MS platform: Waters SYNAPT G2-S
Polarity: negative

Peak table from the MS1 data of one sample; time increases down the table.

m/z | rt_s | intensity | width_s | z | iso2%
524.169 | 219 | 2.6e2 | 11 | - | -
118.980 | 219 | 2.4e2 | 18 | - | -
149.060 | 219 | 2.4e2 | 12 | - | -
273.074 | 220 | 3.2e3 | 5 | 1 | -
345.151 | 220 | 2.0e3 | 7 | 1 | -
198.112 | 220 | 7.9e2 | 5 | - | -
406.110 | 220 | 7.4e2 | 4 | - | -
251.128 | 220 | 2.5e2 | 11 | - | -
439.095 | 222 | 4.4e3 | 5 | 1 | -
636.165 | 222 | 3.2e3 | 5 | 1 | -
175.096 | 222 | 2.7e3 | 4 | - | -
241.085 | 222 | 1.8e3 | 5 | - | -
485.099 | 222 | 1.7e3 | 5 | - | -
273.038 | 222 | 1.4e3 | 5 | - | -
471.079 | 222 | 5.8e2 | 7 | 1 | -
157.013 | 222 | 2.6e2 | 23 | - | -
415.097 | 222 | 2.4e2 | 8 | - | -
269.042 | 223 | 2.7e3 | 6 | 1 | -
445.071 | 223 | 2.2e3 | 8 | 1 | -
399.160 | 223 | 1.6e3 | 6 | - | -
272.052 | 223 | 1.3e3 | 3 | - | -
435.217 | 223 | 8.0e2 | 7 | - | -
267.121 | 223 | 7.6e2 | 8 | - | -
362.158 | 223 | 4.2e2 | 23 | - | -
459.050 | 223 | 3.2e2 | 8 | - | -
376.140 | 223 | 3.0e2 | 32 | - | -
622.182 | 224 | 2.0e3 | 4 | - | -
445.097 | 224 | 1.0e3 | 4 | - | -
493.086 | 224 | 7.2e2 | 5 | - | -
871.214 | 224 | 7.2e2 | 4 | - | -
449.197 | 224 | 4.1e2 | 15 | - | -
650.139 | 224 | 3.9e2 | 5 | - | -
299.147 | 224 | 3.5e2 | 14 | - | -
411.160 | 224 | 3.0e2 | 12 | - | -
167.034 | 224 | 3.0e2 | 18 | - | -
283.116 | 224 | 2.5e2 | 12 | - | -
477.096 | 224 | 2.4e2 | 4 | - | -
658.166 | 225 | 3.6e3 | 5 | - | -
303.988 | 225 | 2.1e3 | 5 | 1 | -
879.198 | 225 | 1.5e3 | 4 | 1 | -
344.112 | 225 | 1.4e3 | 8 | 1 | -
319.134 | 225 | 1.3e3 | 5 | - | -
336.144 | 225 | 1.1e3 | 11 | - | -
415.191 | 225 | 7.3e2 | 5 | - | -
443.185 | 225 | 6.4e2 | 5 | - | -
107.049 | 225 | 5.9e2 | 21 | - | -
385.145 | 225 | 5.8e2 | 4 | - | -
191.018 | 225 | 5.8e2 | 16 | - | -
270.005 | 225 | 5.7e2 | 12 | - | -
300.016 | 225 | 5.5e2 | 16 | - | -
247.007 | 225 | 4.9e2 | 7 | - | -
179.070 | 225 | 4.7e2 | 5 | - | -
164.071 | 225 | 3.9e2 | 43 | - | -
111.008 | 225 | 3.4e2 | 10 | - | -
232.974 | 225 | 3.3e2 | 21 | - | -
395.133 | 225 | 3.0e2 | 11 | - | -
275.019 | 225 | 2.8e2 | 6 | - | -
189.126 | 225 | 2.5e2 | 7 | - | -
324.014 | 225 | 2.5e2 | 4 | - | -
489.095 | 225 | 2.5e2 | 7 | - | -
409.134 | 226 | 3.0e3 | 5 | - | -
674.138 | 226 | 2.2e3 | 4 | - | -
405.171 | 226 | 1.1e3 | 4 | - | -
258.988 | 226 | 1.1e3 | 11 | - | -
493.164 | 226 | 8.5e2 | 3 | - | -
131.049 | 226 | 7.0e2 | 4 | - | -
895.173 | 226 | 6.6e2 | 7 | 1 | -
463.051 | 226 | 5.2e2 | 4 | - | -
499.209 | 226 | 4.6e2 | 4 | - | -
203.081 | 226 | 3.8e2 | 10 | - | -
901.186 | 226 | 3.7e2 | 4 | - | -
285.005 | 226 | 2.6e2 | 7 | - | -
379.207 | 227 | 4.1e3 | 4 | - | -
383.166 | 227 | 3.5e3 | 4 | 1 | -
271.058 | 227 | 2.8e3 | 5 | - | -
193.033 | 227 | 2.4e3 | 4 | - | -
253.116 | 227 | 2.0e3 | 4 | - | -
307.129 | 227 | 1.1e3 | 7 | - | -
271.115 | 227 | 1.1e3 | 4 | - | -
469.067 | 227 | 7.2e2 | 6 | - | -
227.127 | 227 | 6.3e2 | 5 | - | -
421.156 | 227 | 6.2e2 | 19 | - | -
676.142 | 227 | 3.4e2 | 7 | - | -
229.015 | 227 | 3.4e2 | 9 | - | -
282.130 | 227 | 3.3e2 | 8 | - | -
363.068 | 227 | 2.9e2 | 12 | - | -
557.120 | 227 | 2.9e2 | 8 | - | -
241.141 | 227 | 2.6e2 | 6 | - | -
865.202 | 228 | 3.8e3 | 3 | 1 | 12
547.136 | 228 | 2.7e3 | 5 | 1 | -
660.134 | 228 | 1.4e3 | 9 | - | -
887.186 | 228 | 1.3e3 | 4 | 1 | -
272.051 | 228 | 1.2e3 | 8 | - | -
400.164 | 228 | 3.9e2 | 14 | - | -
204.996 | 229 | 7.1e2 | 14 | - | -
103.003 | 229 | 3.5e2 | 11 | - | -
268.116 | 229 | 2.9e2 | 8 | - | -
292.117 | 229 | 2.7e2 | 8 | - | -
559.139 | 229 | 2.6e2 | 24 | - | -
242.137 | 230 | 4.2e3 | 6 | 1 | -
